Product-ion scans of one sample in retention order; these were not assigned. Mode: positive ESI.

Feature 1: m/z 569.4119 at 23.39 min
69.4720: 21
71.4461: 53
81.4420: 57
83.4560: 46
85.4300: 50
95.4210: 100
97.3931: 40
109.3241: 58
111.3420: 32
121.3201: 40
123.3101: 31
135.2670: 38
149.2701: 19
225.3481: 68
254.4021: 26
272.3600: 76
514.5110: 5

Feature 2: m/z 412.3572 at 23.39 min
56.9500: 87
58.9811: 15
66.9420: 5
83.0070: 8
85.0930: 5
87.0281: 11
96.9980: 7
99.0770: 3
102.0990: 6
111.0570: 8
128.0610: 6
135.1670: 5
137.1180: 4
162.8760: 4
166.9760: 3
171.1120: 21
175.1400: 3
184.0191: 5
187.1071: 5
199.0851: 4
202.1100: 4
212.1371: 4
215.2631: 4
227.0730: 100
283.1620: 45
283.7511: 4
331.7680: 4
340.2531: 5
356.2540: 10
356.7520: 18
357.1170: 4
369.9440: 3
370.2900: 6
376.4371: 5
384.7480: 10
395.4231: 7

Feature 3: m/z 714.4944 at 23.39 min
67.0020: 1
69.0010: 1
81.0700: 2
86.0560: 3
95.0440: 2
111.1450: 2
121.0811: 1
122.9890: 2
124.9690: 1
133.0040: 23
184.0670: 100
237.2810: 1
263.3080: 2
337.3490: 1
531.3820: 1
545.3441: 6
573.5590: 39
655.2820: 1
655.6580: 1

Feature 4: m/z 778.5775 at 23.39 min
71.0281: 2
81.0711: 1
86.1200: 17
93.1030: 1
95.0360: 2
121.1050: 1
146.9361: 40
184.0730: 13
286.2591: 3
441.3120: 2
463.2411: 4
573.5751: 30
595.0240: 1
595.5400: 100
719.5610: 44

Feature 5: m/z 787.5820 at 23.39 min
71.0980: 1
86.0720: 5
87.1231: 1
120.9691: 1
124.9610: 2
184.1171: 100
185.0370: 23
186.0661: 14
187.1550: 3
188.0690: 1
601.6151: 1
769.2840: 1

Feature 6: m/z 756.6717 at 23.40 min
126.8390: 1
182.8360: 3
183.8520: 100
478.3520: 3
496.4170: 6
500.3820: 3
573.5640: 3

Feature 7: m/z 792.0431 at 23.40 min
124.9501: 4
146.9671: 17
184.1091: 100
185.0241: 5
185.9160: 4
270.2560: 3
275.0780: 3
292.2620: 3
340.3581: 3
358.6510: 4
469.3590: 7
476.2251: 6
479.4020: 3
483.9650: 3
507.0680: 5
522.3580: 6
587.5350: 4
603.5200: 3
607.3880: 4
608.5620: 12
609.3130: 6
609.7291: 38
610.1240: 3
621.8361: 4
622.4301: 3
640.7970: 3
698.2610: 4
720.3901: 6
730.3550: 5
732.4360: 6
733.4521: 14
733.8120: 6
740.5721: 3
745.3781: 3
774.1900: 3
774.5680: 4

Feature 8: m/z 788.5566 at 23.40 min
69.0591: 1
70.9960: 2
80.9701: 2
83.0850: 2
85.1030: 3
95.0810: 4
97.1240: 1
109.1300: 2
123.1040: 1
124.9360: 2
184.1140: 100
185.0380: 6
186.0630: 4
266.2430: 3
267.2700: 13
284.2950: 2
292.2941: 2
310.2380: 12
314.2350: 1
489.9360: 3
647.4581: 4
788.5601: 6

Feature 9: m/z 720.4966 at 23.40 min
86.0770: 4
105.1300: 1
125.0591: 2
146.8891: 8
184.0770: 100
185.1241: 24
186.0560: 9
259.2890: 1
336.2380: 3
385.3820: 9
574.5190: 4
596.5460: 15

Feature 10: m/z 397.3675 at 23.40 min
56.9590: 58
58.9920: 19
67.0720: 100
68.0840: 33
68.9750: 13
70.9210: 27
72.0570: 16
81.0300: 21
82.9580: 17
84.0850: 14
85.0550: 95
86.1030: 34
88.0460: 10
94.9480: 44
96.0070: 21
105.1401: 10
113.0660: 81
114.0630: 36
123.1010: 16
130.9640: 31
143.1141: 15
163.1111: 17
202.2130: 17
243.1030: 10
281.9590: 11
286.1960: 13
314.0710: 15
338.1021: 18
345.1770: 13
355.6910: 18
364.1680: 10
370.0150: 14
370.4301: 24
370.9230: 27
380.2440: 23
381.1300: 11

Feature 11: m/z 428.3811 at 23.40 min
56.9891: 13
71.0201: 20
72.0981: 4
81.0910: 5
97.0840: 4
121.1570: 13
122.1370: 7
139.1371: 33
140.1010: 18
149.0240: 3
157.1230: 3
185.1470: 29
186.1530: 19
197.0381: 4
198.0531: 3
203.1370: 100
204.1190: 68
212.9810: 6
213.9561: 7
214.9860: 7
215.9991: 6
229.0101: 25
230.0081: 24
230.9800: 4
265.0920: 6
266.1170: 12
279.1140: 5
280.1250: 9
281.0461: 7
282.0300: 12
295.1190: 5
296.1010: 7
297.0341: 11
298.0440: 17
348.1690: 7
364.1450: 4

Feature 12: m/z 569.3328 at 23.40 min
67.0081: 18
69.0631: 21
71.0640: 30
72.0571: 5
81.0930: 30
83.1030: 27
85.1111: 24
93.1291: 6
95.0530: 49
109.1050: 32
111.1251: 17
121.1100: 19
123.1161: 17
125.1401: 5
135.1470: 17
137.0930: 8
149.1090: 8
225.2511: 35
241.0100: 7
253.2830: 13
254.9971: 15
256.9871: 6
271.2831: 38
323.0710: 49
325.0471: 9
337.1200: 15
339.0891: 20
369.3690: 7
405.2141: 85
407.1420: 19
419.1790: 7
421.1690: 18
457.3011: 32
487.2510: 57
489.2820: 26
513.3920: 100

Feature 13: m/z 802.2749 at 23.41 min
69.0720: 2
69.9640: 4
79.0271: 2
81.0970: 6
84.1001: 2
86.0590: 16
95.1040: 3
96.0940: 5
102.0770: 4
108.0321: 5
109.1140: 8
112.1040: 3
124.0321: 13
126.0680: 42
126.9751: 3
130.0831: 16
135.1290: 2
140.1271: 4
146.9851: 24
151.9650: 3
184.0820: 46
185.1591: 3
264.3231: 4
281.0150: 2
306.1620: 2
313.2690: 4
529.9470: 3
574.1251: 11
586.1000: 7
587.0880: 5
597.5170: 11
600.1060: 4
619.5671: 100
630.0931: 14
743.5530: 35
768.2950: 6

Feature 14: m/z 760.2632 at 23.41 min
71.0331: 3
73.0230: 3
81.0940: 3
90.9810: 2
95.1011: 5
97.0510: 2
109.1380: 2
123.1180: 2
125.0080: 2
148.9270: 1
184.0551: 100
185.0981: 26
186.1100: 21
187.0500: 5
221.1820: 2
223.1010: 4
225.1201: 2
238.2460: 1
239.2160: 7
256.1120: 1
282.2970: 2
285.0581: 4
299.0651: 8
300.1430: 6
300.9240: 2
341.0480: 1
355.0131: 16
356.9700: 2
359.0450: 7
360.0480: 1
361.1060: 2
371.1600: 4
429.1560: 4
521.7820: 2
522.1371: 2

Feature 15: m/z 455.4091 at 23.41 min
67.0481: 4
69.0640: 4
71.0200: 16
81.0821: 6
83.0271: 7
84.0301: 3
95.0730: 10
97.0390: 9
106.9680: 3
111.1240: 11
121.0341: 5
123.0870: 13
125.0380: 3
138.1740: 4
149.0610: 19
159.1080: 6
161.0130: 5
167.1211: 17
172.0690: 4
185.1571: 5
195.1250: 4
199.2361: 4
202.1311: 6
213.0851: 10
231.1810: 100
338.6510: 3
342.2861: 3
343.2111: 3
353.1330: 3
359.3071: 3
371.2111: 4
394.7420: 3
399.0500: 9
399.4490: 4
437.0230: 5
437.4601: 11

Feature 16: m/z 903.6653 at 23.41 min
74.0960: 100
80.9800: 3
95.0980: 3
104.1011: 4
105.0400: 3
141.9610: 4
145.1470: 2
152.8810: 2
184.0661: 11
235.0141: 2
264.1360: 2
299.0860: 4
302.7970: 2
303.8820: 3
306.0720: 3
339.4170: 2
341.2420: 2
342.3000: 2
346.1601: 3
357.8551: 4
384.4590: 2
411.9360: 2
425.7920: 2
487.4961: 2
502.4380: 5
570.6351: 13
599.6160: 3
600.5760: 3
613.3260: 3
625.5080: 6
626.5640: 32
661.4110: 2
671.3120: 2
744.2570: 2
756.5480: 2
886.6150: 2

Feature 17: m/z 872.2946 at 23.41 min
71.9780: 3
73.9430: 4
83.1150: 14
86.0640: 5
97.0180: 10
98.1030: 5
111.1020: 5
125.0970: 3
126.0330: 4
140.0410: 4
147.0060: 3
183.9880: 27
210.1611: 2
224.0941: 2
268.1081: 20
283.3251: 7
294.2851: 19
464.2790: 5
494.8910: 4
522.1860: 3
546.3830: 3
570.5981: 8
589.4431: 3
590.0230: 100
595.4460: 3
621.4460: 6
633.8540: 12
634.2250: 6
643.1690: 3
675.5170: 3
690.0010: 3
745.5151: 7
804.5760: 3
826.4771: 3
828.4410: 8
872.2990: 6

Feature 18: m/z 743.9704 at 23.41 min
69.0000: 20
74.0540: 4
85.0861: 4
126.0051: 3
140.1390: 4
184.1030: 35
240.2511: 100
266.2470: 6
384.8950: 6
400.9271: 3
412.7280: 23
427.8910: 10
428.8120: 4
441.9990: 3
454.8541: 18
469.5330: 5
469.9540: 11
483.8051: 4
484.7340: 4
489.8840: 43
490.2801: 28
496.8321: 24
497.3190: 4
510.8080: 5
511.5130: 6
511.9070: 19
512.4200: 4
525.8890: 9
534.0720: 27
538.9180: 37
578.8600: 9
620.8931: 28
660.3160: 3
699.9581: 3
700.3290: 49
701.7830: 3

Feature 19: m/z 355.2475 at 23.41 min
57.0100: 15
67.0220: 4
68.9681: 3
70.9630: 7
72.9850: 65
75.0420: 3
81.0880: 5
82.9891: 3
85.0270: 5
91.1141: 68
95.0230: 6
97.0360: 2
99.0910: 3
109.1270: 4
113.0180: 3
123.1240: 4
133.0830: 2
137.0540: 2
147.1881: 3
149.0940: 3
151.1310: 5
161.0650: 5
165.2031: 6
175.1600: 3
192.9441: 2
197.1040: 3
221.1020: 2
231.2350: 3
249.1671: 9
267.0810: 6
268.8400: 8
269.1840: 7
277.1720: 4
284.9670: 100
299.2480: 4
337.2260: 6

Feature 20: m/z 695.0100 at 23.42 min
308.0540: 18
355.7780: 18
383.7361: 35
423.4860: 10
425.1690: 11
425.5230: 56
425.9150: 26
426.8110: 20
440.9460: 18
444.0131: 14
457.2770: 11
467.7930: 10
481.1890: 13
482.9200: 29
483.7860: 21
498.1440: 10
498.7180: 9
510.2551: 15
516.0220: 10
524.0100: 25
524.8820: 26
551.0550: 9
551.9141: 100
552.3450: 9
556.8360: 9
565.9821: 14
570.3330: 25
575.6351: 11
583.4950: 14
584.4330: 12
611.8050: 8
633.7830: 12
634.1010: 34
652.6610: 13
659.3450: 10
675.7521: 12

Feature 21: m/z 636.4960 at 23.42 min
86.0650: 2
89.0220: 7
93.0320: 2
109.0931: 3
133.0050: 5
147.0230: 4
151.0470: 5
161.0841: 3
175.1201: 4
184.1051: 91
185.0530: 11
213.2600: 3
220.9650: 3
283.1980: 2
284.0070: 3
318.8750: 2
336.8571: 8
341.2950: 3
369.4001: 3
393.0600: 17
398.7330: 2
445.3370: 3
468.8540: 4
469.2501: 9
497.1620: 4
517.2610: 4
524.8460: 8
525.2241: 42
525.5831: 6
527.5621: 3
541.4620: 3
581.2601: 100
581.7620: 7
601.5710: 2
619.2350: 3
619.6440: 3

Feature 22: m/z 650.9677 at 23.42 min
73.0750: 7
86.0760: 10
184.2330: 9
225.2700: 7
282.2820: 6
287.2361: 10
353.6871: 6
358.8130: 19
383.0250: 20
397.4800: 10
400.9061: 9
411.0301: 7
420.4301: 9
424.8590: 33
425.2961: 20
426.6730: 7
429.0101: 12
438.8410: 10
439.9660: 7
466.8910: 47
481.7421: 20
495.8510: 6
506.8430: 11
508.7090: 13
509.0880: 52
510.5560: 11
512.8431: 27
523.9390: 21
527.5320: 7
550.9310: 100
553.0970: 14
555.8881: 21
556.3300: 6
582.8840: 18
593.9610: 7
615.4901: 11

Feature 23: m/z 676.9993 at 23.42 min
70.8961: 11
133.1180: 9
164.9600: 14
184.0201: 23
282.9840: 21
327.2430: 10
359.0000: 14
385.9090: 9
386.2701: 13
386.6500: 33
387.1990: 13
400.8481: 12
401.1770: 11
401.7621: 30
402.4830: 9
402.9990: 8
416.8421: 14
428.0800: 29
428.7000: 86
429.1100: 9
442.7040: 9
443.0570: 23
443.4410: 17
444.0421: 21
444.6981: 17
470.7661: 68
485.7271: 76
486.5891: 17
495.2820: 10
512.8970: 25
525.7900: 12
528.0800: 74
555.0110: 100
587.0740: 34
623.6950: 10
661.5041: 24

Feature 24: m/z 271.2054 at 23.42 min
54.9810: 26
56.9601: 25
57.9170: 6
69.0480: 10
70.9960: 12
81.0461: 15
85.0591: 10
85.9781: 5
88.0410: 48
95.0640: 12
97.0810: 7
99.0900: 23
100.0440: 10
101.1030: 12
107.0191: 7
109.0750: 15
119.0900: 5
130.0310: 31
133.1280: 4
142.0370: 90
144.9351: 6
147.0230: 13
154.8850: 5
158.9470: 8
175.1701: 6
187.0761: 6
189.0320: 10
197.1260: 13
201.1571: 8
211.0191: 9
215.0621: 9
224.9881: 7
227.1090: 5
229.2000: 18
253.2060: 14
271.2061: 100

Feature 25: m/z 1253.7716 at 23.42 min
98.0530: 4
103.9970: 5
126.0481: 7
144.0100: 8
184.0551: 14
204.1461: 22
245.0120: 4
250.1000: 8
262.2580: 100
262.7640: 3
264.3011: 24
280.1660: 8
287.2470: 4
348.2030: 4
361.8750: 3
409.2910: 4
469.1020: 5
478.7150: 3
488.8540: 5
516.8420: 9
528.3781: 7
528.7280: 3
530.6041: 7
546.5140: 21
547.8490: 3
593.1220: 5
599.4080: 5
608.5380: 6
620.1170: 3
620.8010: 6
625.1011: 3
750.2730: 3
870.6460: 8
887.5641: 3
1019.3930: 3
1132.9800: 7

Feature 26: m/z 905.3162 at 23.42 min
73.9280: 24
91.1110: 18
104.0680: 45
119.0380: 17
184.0681: 25
221.0881: 33
224.9980: 36
238.8980: 25
239.2150: 14
241.8630: 11
248.7980: 12
257.1790: 12
268.1420: 100
270.1990: 15
287.0021: 15
298.8021: 11
299.2020: 44
305.8140: 15
306.1511: 12
306.9530: 17
308.0150: 19
311.2000: 17
343.1470: 11
354.9960: 80
358.9991: 50
429.2190: 19
433.3920: 11
493.2460: 12
504.5770: 11
559.7480: 12
579.7320: 13
580.3830: 16
601.7680: 11
623.4971: 14
635.6801: 13
666.4180: 10

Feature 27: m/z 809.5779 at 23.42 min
86.0810: 5
87.1000: 2
124.9810: 2
184.1140: 100
185.0200: 35
186.0170: 20
187.0480: 3
809.5751: 4

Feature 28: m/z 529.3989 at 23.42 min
59.9850: 1
86.0350: 5
102.0631: 3
104.1441: 71
184.0251: 100
258.1490: 2
346.3141: 3
417.2111: 1
452.2900: 1
473.2270: 1
511.4290: 21

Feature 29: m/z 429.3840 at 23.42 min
57.0411: 8
69.0971: 2
71.0971: 8
81.1131: 3
137.1540: 2
139.1521: 2
149.1761: 8
163.1541: 21
165.1201: 100
173.1270: 2
175.1651: 6
177.1541: 10
179.1111: 2
187.1760: 4
189.1400: 3
191.1210: 12
201.1391: 5
203.1560: 4
204.1670: 2
205.1700: 16
215.1331: 4
219.1801: 11
229.1530: 2
231.0470: 2
233.1781: 6
247.2200: 4
261.1880: 3
275.2180: 3
289.2300: 4
303.2150: 4
317.2770: 3
345.2910: 2
359.2310: 3
373.3130: 3
401.4090: 6
411.4280: 4

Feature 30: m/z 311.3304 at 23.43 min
54.9520: 19
56.9501: 46
59.0290: 2
66.9760: 3
69.0640: 60
71.0480: 28
72.9291: 19
81.1040: 9
83.0960: 43
85.1040: 17
91.0630: 16
93.0540: 3
97.0671: 45
101.0170: 5
109.0751: 5
111.0930: 17
115.0830: 2
121.1381: 2
123.0300: 7
125.1000: 6
135.0980: 6
136.9870: 3
163.1680: 2
177.0581: 2
199.0751: 3
209.0460: 3
215.2111: 2
221.1091: 80
223.2041: 2
224.9771: 41
226.8910: 3
227.2260: 6
229.1011: 2
239.0590: 100
254.9841: 4
293.1650: 5

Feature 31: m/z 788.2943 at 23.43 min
69.0980: 2
71.0460: 3
81.0560: 3
83.0301: 4
85.0820: 2
86.0331: 5
95.0721: 8
98.0191: 1
104.0880: 2
109.1160: 6
111.1010: 3
123.0890: 4
166.0840: 1
168.1860: 2
182.2190: 1
184.0090: 100
184.9660: 7
185.9521: 2
194.1740: 1
249.2461: 2
265.2521: 1
266.1631: 3
267.1901: 26
268.1450: 3
284.3210: 2
292.2870: 12
294.2881: 2
308.3690: 1
310.2950: 26
490.0910: 8
534.0621: 2
573.8051: 1
605.5151: 2
647.6030: 6
744.2841: 1
770.0051: 2

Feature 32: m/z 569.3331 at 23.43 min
69.3860: 23
71.4090: 55
81.3620: 58
83.3521: 47
85.3611: 46
95.3631: 100
97.3440: 39
109.2720: 56
111.3150: 32
121.2580: 39
123.3000: 31
135.2650: 38
149.2511: 18
150.1781: 3
225.3421: 67
254.4220: 26
272.3951: 75
406.2880: 3

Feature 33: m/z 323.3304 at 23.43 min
56.9760: 62
57.9951: 18
59.0471: 34
67.9951: 11
69.0710: 25
71.0160: 100
71.9601: 18
81.0270: 47
81.9831: 12
83.0900: 30
85.0430: 63
86.9910: 13
88.0820: 13
95.0540: 45
96.0660: 27
96.9710: 37
98.0760: 13
101.0480: 25
109.0380: 19
111.0861: 10
114.0140: 9
120.9080: 11
124.1340: 19
137.0410: 16
138.1070: 13
144.9970: 12
155.0151: 27
160.9861: 9
173.1200: 9
202.1530: 20
204.0861: 8
212.1430: 8
240.0760: 8
250.0100: 13
282.0550: 10
306.1471: 27

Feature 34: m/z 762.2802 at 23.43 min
70.9771: 4
73.0270: 6
85.0720: 3
90.9880: 4
124.9981: 3
184.0580: 100
185.0510: 3
222.9701: 7
225.1130: 6
285.0110: 9
286.1390: 6
287.0120: 7
299.0790: 11
299.9980: 4
301.0001: 7
344.9211: 5
355.1081: 23
356.0630: 13
356.9980: 26
359.0570: 11
360.3751: 4
360.8830: 4
361.2120: 4
371.2460: 5
373.0050: 6
388.9950: 32
409.0301: 3
429.0750: 3
429.9860: 3
431.0250: 4
438.9000: 7
459.1870: 5
476.8120: 12
477.1590: 15
495.0000: 41
621.6240: 4

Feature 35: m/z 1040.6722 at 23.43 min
121.0200: 7
123.1520: 9
166.1610: 11
252.2670: 34
263.9620: 12
264.8810: 6
272.0470: 6
278.2010: 6
282.2990: 10
323.9790: 6
427.2660: 4
452.9720: 5
485.7710: 6
490.3790: 6
506.5110: 43
513.3240: 10
518.5290: 100
520.5970: 19
536.3621: 50
536.6920: 18
537.3470: 6
594.6760: 6
602.2790: 6
626.3300: 5
628.3240: 5
652.4871: 4
677.9280: 5
680.7250: 4
826.1400: 4
827.6841: 8
839.3320: 8
852.5670: 4
860.6610: 8
863.7260: 8
917.3030: 5
1022.6470: 6

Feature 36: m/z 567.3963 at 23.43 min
66.9331: 4
70.9670: 4
81.0110: 3
84.1041: 3
94.9990: 4
97.0930: 2
104.1321: 6
105.0590: 3
109.1380: 100
111.0060: 3
121.9681: 2
123.0620: 6
125.1540: 3
149.0381: 3
173.1740: 4
184.0821: 3
281.0800: 3
283.1140: 2
286.8870: 3
314.2990: 3
327.2021: 2
339.1340: 2
361.1220: 3
385.0670: 3
385.4190: 4
399.1400: 6
455.3200: 25
472.8161: 3
485.3170: 3
507.4111: 4
511.3110: 41
511.8340: 7
531.6411: 3
549.1760: 4
549.5540: 6
550.4371: 3

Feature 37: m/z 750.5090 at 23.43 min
66.9611: 2
68.9530: 2
79.0630: 3
81.0310: 3
83.1131: 3
85.0790: 2
86.1220: 10
91.0080: 2
93.0560: 3
95.0581: 5
104.0220: 6
105.1341: 1
107.0731: 2
124.9031: 1
129.1380: 2
131.0880: 2
145.0671: 3
146.9521: 2
184.0441: 100
185.1650: 8
186.0981: 2
201.2361: 4
268.3200: 1
354.2070: 2
385.1460: 2
413.3441: 1
566.4590: 2
567.4650: 17
568.1560: 1
608.4750: 1
609.5701: 59
610.1260: 3
691.4791: 13
691.9171: 4
732.6190: 2
750.5060: 20

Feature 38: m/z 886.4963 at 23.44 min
81.0801: 17
95.1020: 15
98.9691: 14
184.0781: 51
185.0270: 13
202.8550: 13
287.0250: 31
294.9280: 13
299.2511: 66
316.9690: 32
317.9650: 16
321.7970: 14
341.3260: 15
346.7511: 14
347.2101: 100
365.0530: 23
372.7951: 24
374.1330: 74
391.9990: 34
421.0950: 20
436.0760: 17
454.2650: 24
481.2090: 18
482.2190: 14
483.3900: 77
501.1421: 35
510.3231: 21
524.2760: 13
540.5361: 20
570.4750: 76
571.2581: 30
571.5961: 23
589.2501: 25
627.5400: 98
645.4760: 65
725.5890: 16

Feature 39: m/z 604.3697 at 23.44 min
68.9990: 2
81.0490: 1
83.0980: 1
95.0160: 1
97.0580: 1
109.0060: 2
123.0101: 1
138.0990: 5
155.1930: 1
168.0890: 3
183.9931: 2
187.1001: 1
204.0781: 1
229.0540: 2
252.2941: 1
264.2370: 8
265.0500: 2
296.1920: 1
311.2810: 6
405.1660: 1
406.3200: 2
422.4250: 1
427.3000: 30
428.3051: 100
429.1311: 2
488.3230: 4
490.1440: 2
491.9230: 1
493.2211: 6
493.7910: 1
504.4301: 2
520.6140: 1
549.3651: 7
570.3470: 8
572.2971: 4
587.2640: 1

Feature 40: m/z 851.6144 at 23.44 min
86.0370: 3
95.1291: 3
97.0530: 2
104.1000: 2
109.0590: 2
166.1290: 2
184.1210: 26
203.0321: 1
225.1320: 4
264.8321: 3
282.6890: 6
283.0781: 100
284.2531: 3
302.2070: 2
305.1430: 2
315.0941: 2
358.8330: 1
368.0291: 2
401.1170: 3
412.4500: 1
563.4191: 1
569.6130: 32
570.3740: 3
571.6091: 3
572.5520: 9
573.5410: 5
574.5261: 7
578.2290: 2
591.3640: 4
591.6910: 5
599.4480: 1
668.6390: 5
668.9471: 2
678.4991: 2
792.6440: 1
851.6121: 16

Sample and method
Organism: Homo sapiens
Acquired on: Orbitrap Eclipse
Preparation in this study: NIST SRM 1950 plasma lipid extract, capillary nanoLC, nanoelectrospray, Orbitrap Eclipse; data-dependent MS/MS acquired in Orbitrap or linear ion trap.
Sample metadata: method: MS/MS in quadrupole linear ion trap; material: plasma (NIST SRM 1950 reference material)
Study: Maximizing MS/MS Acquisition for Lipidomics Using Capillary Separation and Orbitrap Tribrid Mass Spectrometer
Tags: lipidomics, nanoLC, tribrid instrument
